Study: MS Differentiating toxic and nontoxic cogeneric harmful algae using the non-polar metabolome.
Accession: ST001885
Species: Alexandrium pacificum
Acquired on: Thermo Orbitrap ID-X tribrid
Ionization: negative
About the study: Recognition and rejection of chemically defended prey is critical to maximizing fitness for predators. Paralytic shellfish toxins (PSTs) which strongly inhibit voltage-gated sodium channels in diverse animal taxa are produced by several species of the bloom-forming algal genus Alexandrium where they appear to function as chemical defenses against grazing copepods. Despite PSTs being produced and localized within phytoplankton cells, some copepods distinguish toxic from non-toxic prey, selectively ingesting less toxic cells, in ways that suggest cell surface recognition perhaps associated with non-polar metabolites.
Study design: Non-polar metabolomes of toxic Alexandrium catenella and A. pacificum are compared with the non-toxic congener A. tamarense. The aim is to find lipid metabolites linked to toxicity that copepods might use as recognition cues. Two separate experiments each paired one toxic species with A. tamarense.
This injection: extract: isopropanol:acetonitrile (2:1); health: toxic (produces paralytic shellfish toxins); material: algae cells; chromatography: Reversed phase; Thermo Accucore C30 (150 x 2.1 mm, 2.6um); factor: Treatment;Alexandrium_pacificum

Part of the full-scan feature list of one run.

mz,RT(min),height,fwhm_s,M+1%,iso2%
305.044,0.78,6.1e5,5,-,-
311.127,0.78,5.6e5,5,-,-
309.075,0.79,1.6e6,10,-,-
329.038,0.79,1.4e6,9,-,-
291.065,0.79,1.3e6,7,-,-
279.101,0.79,1.2e6,3,-,-
395.111,0.79,1.1e6,10,-,-
429.138,0.79,9.9e5,3,-,-
337.070,0.79,9.8e5,6,-,-
241.072,0.79,9.6e5,7,-,-
277.049,0.79,7.9e5,5,-,-
325.106,0.79,7.6e5,7,-,-
411.124,0.79,7.4e5,4,-,-
407.112,0.80,1.7e6,10,-,-
363.085,0.80,1.6e6,9,-,-
273.099,0.80,1.5e6,8,-,-
351.085,0.80,1.5e6,8,-,-
319.095,0.80,1.4e6,14,-,-
243.088,0.80,1.2e6,5,-,-
367.098,0.80,1.2e6,9,-,-
439.156,0.80,1.1e6,6,-,-
393.114,0.80,1.1e6,7,-,-
379.098,0.80,1.0e6,6,-,-
449.122,0.80,9.9e5,9,-,-
423.124,0.80,9.7e5,10,-,-
213.077,0.80,9.3e5,3,-,-
303.145,0.80,8.9e5,6,-,-
231.088,0.80,8.7e5,3,-,-
353.101,0.80,8.4e5,6,-,-
315.108,0.81,1.8e6,8,-,-
355.140,0.81,1.8e6,9,-,-
255.088,0.81,1.8e6,8,-,-
269.104,0.81,1.7e6,7,-,-
253.109,0.81,1.7e6,6,-,-
461.203,0.81,1.7e6,10,-,-
465.154,0.81,1.7e6,13,-,-
537.212,0.81,1.7e6,9,-,-
433.127,0.81,1.6e6,8,-,-
347.090,0.81,1.6e6,10,-,-
427.161,0.81,1.6e6,8,-,-
457.172,0.81,1.6e6,8,-,-
347.126,0.81,1.6e6,13,-,-
463.138,0.81,1.6e6,7,-,-
517.230,0.81,1.6e6,12,-,-
447.188,0.81,1.6e6,10,-,-
289.130,0.81,1.6e6,10,-,-
469.207,0.81,1.6e6,4,-,-
333.111,0.81,1.6e6,8,-,-
269.140,0.81,1.6e6,12,-,-
445.172,0.81,1.5e6,9,-,-
367.153,0.81,1.4e6,9,-,-
447.143,0.81,1.4e6,10,-,-
451.138,0.81,1.4e6,12,-,-
389.145,0.81,1.4e6,8,-,-
297.098,0.81,1.3e6,7,-,-
513.199,0.81,1.3e6,6,-,-
403.117,0.81,1.3e6,9,-,-
417.132,0.81,1.2e6,6,-,-
281.103,0.81,1.2e6,9,-,-
375.130,0.81,1.2e6,4,-,-
487.183,0.81,1.2e6,4,-,-
393.096,0.81,1.2e6,9,-,-
545.225,0.81,1.2e6,4,-,-
413.145,0.81,1.1e6,6,-,-
437.122,0.81,1.1e6,8,-,-
557.223,0.81,1.1e6,6,-,-
601.250,0.81,9.8e5,3,-,-
309.111,0.81,9.7e5,10,-,-
453.172,0.81,9.7e5,6,-,-
425.140,0.81,9.6e5,9,-,-
481.167,0.81,9.5e5,5,-,-
431.156,0.81,9.5e5,6,-,-
345.119,0.81,9.4e5,6,-,-
547.197,0.81,9.4e5,6,-,-
361.142,0.81,9.4e5,6,-,-
225.077,0.81,9.3e5,3,-,-
271.083,0.81,9.3e5,3,-,-
495.165,0.81,9.3e5,3,-,-
383.135,0.81,9.1e5,6,-,-
369.051,0.81,8.8e5,4,-,-
433.172,0.81,8.6e5,3,-,-
313.093,0.81,8.5e5,3,-,-
405.096,0.81,8.4e5,6,-,-
383.129,0.81,8.4e5,8,-,-
525.249,0.81,8.3e5,3,-,-
377.182,0.81,8.1e5,4,-,-
295.119,0.82,1.7e6,9,-,-
459.188,0.82,1.7e6,9,-,-
401.145,0.82,1.7e6,6,-,-
475.175,0.82,1.6e6,8,-,-
425.182,0.82,1.6e6,12,-,-
471.188,0.82,1.6e6,10,-,-
503.214,0.82,1.6e6,10,-,-
227.093,0.82,1.4e6,9,-,-
465.172,0.82,1.4e6,5,-,-
357.119,0.82,1.4e6,7,-,-
311.114,0.82,1.4e6,10,-,-
229.108,0.82,1.3e6,10,-,-
351.103,0.82,1.3e6,11,-,-
419.112,0.82,1.3e6,10,-,-
327.108,0.82,1.2e6,9,-,-
397.151,0.82,1.2e6,10,-,-
367.140,0.82,1.2e6,3,-,-
527.215,0.82,1.1e6,8,-,-
507.165,0.82,1.1e6,5,-,-
533.181,0.82,1.1e6,7,-,-
185.082,0.82,1.1e6,11,-,-
245.103,0.82,1.0e6,3,-,-
383.067,0.82,1.0e6,4,-,-
437.140,0.82,1.0e6,10,-,-
407.129,0.82,1.0e6,7,-,-
347.134,0.82,9.9e5,6,-,-
467.193,0.82,9.9e5,7,-,-
451.156,0.82,9.9e5,8,-,-
425.195,0.82,8.8e5,8,-,-
399.129,0.82,8.2e5,5,-,-
503.170,0.82,8.1e5,4,-,-
387.130,0.82,7.5e5,6,-,-
515.214,0.83,1.8e6,6,-,-
215.093,0.83,1.7e6,11,-,-
433.208,0.83,1.7e6,10,-,-
587.271,0.83,1.7e6,12,-,-
455.193,0.83,1.7e6,8,-,-
483.224,0.83,1.7e6,13,-,-
585.255,0.83,1.5e6,10,-,-
267.124,0.83,1.4e6,10,-,-
551.228,0.83,1.4e6,9,-,-
541.230,0.83,1.4e6,6,-,-
547.241,0.83,1.4e6,11,-,-
539.228,0.83,1.3e6,7,-,-
489.199,0.83,1.3e6,7,-,-
501.199,0.83,1.3e6,7,-,-
643.297,0.83,1.2e6,12,-,-
481.222,0.83,1.2e6,9,-,-
523.196,0.83,1.2e6,9,-,-
509.181,0.83,1.2e6,9,-,-
341.056,0.83,1.1e6,8,-,-
561.255,0.83,1.1e6,10,-,-
625.286,0.83,1.1e6,5,-,-
537.249,0.83,1.0e6,11,-,-
195.103,0.83,9.7e5,4,-,-
481.203,0.83,9.7e5,4,-,-
551.192,0.83,8.9e5,3,-,-
460.228,0.83,8.9e5,9,-,-
489.154,0.83,8.5e5,5,-,-
425.176,0.83,8.5e5,5,-,-
641.281,0.83,8.5e5,3,-,-
519.165,0.83,8.4e5,6,-,-
531.210,0.83,8.1e5,4,-,-
477.154,0.84,1.8e6,9,-,-
437.195,0.84,1.8e6,11,-,-
395.166,0.84,1.7e6,8,-,-
495.201,0.84,1.7e6,10,-,-
601.286,0.84,1.7e6,12,-,-
493.222,0.84,1.7e6,10,-,-
519.246,0.84,1.5e6,10,-,-
411.166,0.84,1.5e6,9,-,-
367.176,0.84,1.5e6,10,-,-
477.235,0.84,1.4e6,10,-,-
511.220,0.84,1.4e6,11,-,-
439.174,0.84,1.3e6,10,-,-
555.244,0.84,1.3e6,11,-,-
629.281,0.84,1.2e6,10,-,-
549.212,0.84,1.2e6,10,-,-
285.098,0.84,1.1e6,11,-,-
565.242,0.84,1.1e6,9,-,-
489.191,0.84,1.1e6,9,-,-
603.266,0.84,1.1e6,5,-,-
579.257,0.84,1.1e6,10,-,-
403.153,0.84,1.1e6,8,-,-
593.237,0.84,1.1e6,9,-,-
381.155,0.84,1.1e6,3,-,-
615.265,0.84,1.0e6,9,-,-
399.098,0.84,1.0e6,4,-,-
385.083,0.84,9.6e5,4,-,-
395.171,0.84,9.2e5,11,-,-
575.226,0.84,8.8e5,6,-,-
613.250,0.84,8.8e5,3,-,-
673.308,0.84,8.7e5,4,-,-
516.254,0.84,8.6e5,7,-,-
343.053,0.84,8.5e5,7,-,-
411.098,0.84,8.3e5,4,-,-
519.201,0.85,1.8e6,9,-,-
481.185,0.85,1.8e6,10,-,-
439.198,0.85,1.7e6,13,-,-
535.196,0.85,1.7e6,7,-,-
527.251,0.85,1.7e6,14,-,-
357.069,0.85,1.6e6,4,-,-
389.137,0.85,1.5e6,11,-,-
559.239,0.85,1.4e6,10,-,-
525.235,0.85,1.4e6,12,-,-
375.202,0.85,1.3e6,10,-,-
627.302,0.85,1.3e6,13,-,-
563.226,0.85,1.3e6,10,-,-
395.184,0.85,1.2e6,9,-,-
369.088,0.85,1.2e6,8,-,-
521.181,0.85,1.2e6,9,-,-
577.242,0.85,1.2e6,7,-,-
411.179,0.85,1.2e6,8,-,-
497.204,0.85,1.1e6,6,-,-
379.134,0.85,1.1e6,6,-,-
423.203,0.85,1.1e6,11,-,-
481.209,0.85,1.1e6,7,-,-
565.205,0.85,9.8e5,6,-,-
337.142,0.85,9.8e5,4,-,-
657.313,0.85,9.3e5,13,-,-
591.221,0.85,9.3e5,3,-,-
323.150,0.85,9.2e5,9,-,-
393.150,0.85,8.9e5,8,-,-
579.221,0.85,8.4e5,6,-,-
669.313,0.85,7.9e5,9,-,-
418.180,0.85,7.9e5,4,-,-
505.222,0.86,1.8e6,9,-,-
255.124,0.86,1.6e6,10,-,-
419.184,0.86,1.5e6,11,-,-
509.217,0.86,1.4e6,9,-,-
569.260,0.86,1.4e6,13,-,-
599.271,0.86,1.3e6,10,-,-
281.140,0.86,1.3e6,8,-,-
613.286,0.86,1.3e6,13,-,-
583.276,0.86,1.2e6,13,-,-
575.307,0.86,1.2e6,17,-,-
405.177,0.86,1.0e6,6,-,-
509.253,0.86,9.8e5,8,-,-
467.170,0.86,9.8e5,9,-,-
397.163,0.86,8.2e5,7,-,-
446.212,0.86,8.2e5,6,-,-
523.233,0.87,1.8e6,8,-,-
339.181,0.87,1.7e6,12,-,-
533.262,0.87,1.7e6,12,-,-
325.166,0.87,1.7e6,12,-,-
575.270,0.87,1.5e6,13,-,-
259.119,0.87,1.5e6,9,-,-
505.266,0.87,1.4e6,9,-,-
603.302,0.87,1.3e6,15,-,-
549.249,0.87,1.2e6,10,-,-
671.328,0.87,1.1e6,14,-,-
199.098,0.87,1.1e6,6,-,-
547.233,0.87,9.9e5,12,-,-
409.200,0.87,9.9e5,6,-,-
505.230,0.87,9.9e5,6,-,-
475.211,0.87,9.7e5,6,-,-
591.302,0.87,9.0e5,3,-,-
589.323,0.87,8.9e5,18,-,-
509.240,0.87,8.7e5,10,-,-
531.282,0.88,1.7e6,15,-,-
615.302,0.88,1.5e6,13,-,-
347.171,0.88,1.3e6,13,-,-
213.113,0.88,1.2e6,10,-,-
571.239,0.88,1.1e6,11,-,-
405.213,0.88,1.0e6,11,-,-
321.147,0.88,9.7e5,6,-,-
633.313,0.88,9.4e5,5,-,-
419.229,0.88,8.8e5,9,-,-
647.328,0.88,7.9e5,17,-,-
353.160,0.88,1.8e6,10,-,-
511.256,0.88,1.8e6,15,-,-
433.200,0.88,1.6e6,9,-,-
645.313,0.88,1.4e6,13,-,-
259.156,0.88,1.4e6,9,-,-
363.158,0.88,1.2e6,10,-,-
547.277,0.88,1.2e6,15,-,-
201.113,0.88,1.2e6,8,-,-
673.344,0.88,1.0e6,15,-,-
503.206,0.88,1.0e6,9,-,-
521.253,0.88,9.9e5,14,-,-
461.195,0.89,1.5e6,11,-,-
467.229,0.89,1.5e6,14,-,-
561.291,0.89,1.4e6,13,-,-
435.216,0.89,1.4e6,8,-,-
287.150,0.89,1.4e6,10,-,-
533.217,0.89,1.3e6,9,-,-
421.200,0.89,1.3e6,12,-,-
389.218,0.89,1.2e6,12,-,-
519.238,0.89,1.2e6,8,-,-
465.227,0.89,1.2e6,11,-,-
563.262,0.89,1.1e6,8,-,-
685.344,0.89,1.1e6,13,-,-
491.251,0.89,1.0e6,9,-,-
519.282,0.89,1.0e6,14,-,-
337.124,0.89,8.9e5,8,-,-
375.158,0.89,8.7e5,7,-,-
561.247,0.89,7.6e5,7,-,-
699.323,0.89,7.5e5,4,-,-
589.286,0.90,1.9e6,12,-,-
473.276,0.90,1.8e6,20,-,-
507.238,0.90,1.8e6,10,-,-
535.233,0.90,1.6e6,10,-,-
629.318,0.90,1.5e6,15,-,-
503.287,0.90,1.3e6,18,-,-
309.135,0.90,1.2e6,13,-,-
215.129,0.90,1.2e6,7,-,-
317.197,0.90,1.1e6,10,-,-
239.129,0.90,1.0e6,9,-,-
488.259,0.90,9.4e5,8,-,-
447.216,0.90,8.9e5,7,-,-
388.206,0.90,8.8e5,7,-,-
417.169,0.90,8.7e5,8,-,-
500.259,0.90,8.7e5,9,-,-
437.177,0.90,8.6e5,10,-,-
645.349,0.90,8.2e5,11,-,-
603.338,0.90,8.2e5,19,-,-
479.187,0.90,7.4e5,2,-,-
585.291,0.91,1.5e6,15,-,-
453.214,0.91,1.4e6,11,-,-
477.227,0.91,1.3e6,9,-,-
491.243,0.91,1.2e6,13,-,-
173.435,0.91,1.2e6,17,-,-
495.238,0.91,1.1e6,8,-,-
514.275,0.91,9.8e5,10,-,-
309.171,0.91,9.8e5,13,-,-
428.237,0.91,9.6e5,10,-,-
351.158,0.91,9.6e5,7,-,-
701.339,0.91,9.6e5,12,-,-
474.243,0.91,9.5e5,8,-,-
565.278,0.91,9.4e5,6,-,-
458.248,0.91,8.4e5,10,-,-
588.310,0.91,6.9e5,7,-,-
601.323,0.92,1.6e6,20,-,-
481.245,0.92,1.3e6,12,-,-
631.297,0.92,1.2e6,12,-,-
539.251,0.92,1.1e6,12,-,-
641.318,0.92,1.1e6,16,-,-
517.303,0.92,9.5e5,13,-,-
405.205,0.92,8.9e5,3,-,-
489.271,0.93,1.6e6,14,-,-
475.256,0.93,1.4e6,10,-,-
453.190,0.93,1.2e6,9,-,-
449.232,0.93,1.2e6,13,-,-
447.260,0.93,1.1e6,10,-,-
655.333,0.93,1.1e6,12,-,-
659.328,0.93,1.1e6,14,-,-
703.355,0.93,1.0e6,10,-,-
577.286,0.93,8.6e5,8,-,-
337.166,0.93,8.5e5,7,-,-
319.132,0.93,8.4e5,3,-,-
741.371,0.93,8.3e5,8,-,-
377.173,0.94,1.5e6,9,-,-
617.318,0.94,1.4e6,15,-,-
381.192,0.94,1.3e6,13,-,-
657.349,0.94,1.2e6,18,-,-
273.171,0.94,1.1e6,5,-,-
403.234,0.94,1.1e6,12,-,-
361.186,0.94,9.9e5,9,-,-
379.189,0.94,9.2e5,7,-,-
301.166,0.95,1.8e6,10,-,-
335.153,0.95,1.7e6,11,-,-
417.250,0.95,1.3e6,13,-,-
323.186,0.95,1.3e6,9,-,-
391.189,0.95,1.2e6,10,-,-
545.334,0.95,9.4e5,20,-,-
493.245,0.95,9.3e5,7,-,-
253.145,0.95,9.0e5,7,-,-
591.302,0.95,7.8e5,4,-,-
555.281,0.96,1.8e6,15,-,-
545.298,0.96,1.6e6,17,-,-
359.207,0.96,1.4e6,13,-,-
345.191,0.96,1.1e6,12,-,-
489.227,0.96,1.0e6,9,-,-
715.355,0.96,9.6e5,9,-,-
444.232,0.96,9.5e5,14,-,-
567.281,0.96,8.8e5,12,-,-
472.264,0.96,8.7e5,14,-,-
516.291,0.96,7.8e5,10,-,-
267.161,0.96,7.8e5,9,-,-
615.338,0.97,1.5e6,20,-,-
345.228,0.97,1.4e6,10,-,-
597.291,0.97,1.1e6,15,-,-
356.216,0.97,1.0e6,13,-,-
659.365,0.97,8.1e5,15,-,-
617.354,0.97,7.9e5,11,-,-
564.312,0.97,7.5e5,6,-,-
741.407,0.97,7.2e5,17,-,-
439.234,0.98,1.8e6,17,-,-
587.307,0.98,1.7e6,15,-,-
572.344,0.98,1.7e6,7,-,-
599.307,0.98,1.6e6,17,-,-
221.082,0.98,1.3e6,6,-,-
611.307,0.98,1.1e6,14,-,-
639.338,0.98,9.5e5,15,-,-
645.385,0.98,6.8e5,13,-,-
713.412,0.98,6.3e5,22,-,-
681.386,0.98,6.2e5,24,-,-
365.197,0.98,5.8e5,4,-,-
571.312,0.99,1.8e6,20,-,-
585.328,0.99,1.7e6,19,43,-
213.150,0.99,1.6e6,8,-,-
525.272,0.99,1.6e6,14,-,-
559.312,0.99,1.5e6,18,-,-
387.239,0.99,1.5e6,17,-,-
613.323,0.99,1.5e6,21,-,-
627.338,0.99,1.4e6,19,-,-
287.187,0.99,1.4e6,10,-,-
431.265,0.99,1.3e6,14,-,-
400.242,0.99,1.3e6,13,-,-
395.208,0.99,1.2e6,12,-,-
523.292,0.99,1.1e6,14,-,-
553.267,0.99,1.0e6,10,-,-
669.349,0.99,9.2e5,19,-,-
727.391,0.99,8.5e5,14,-,-
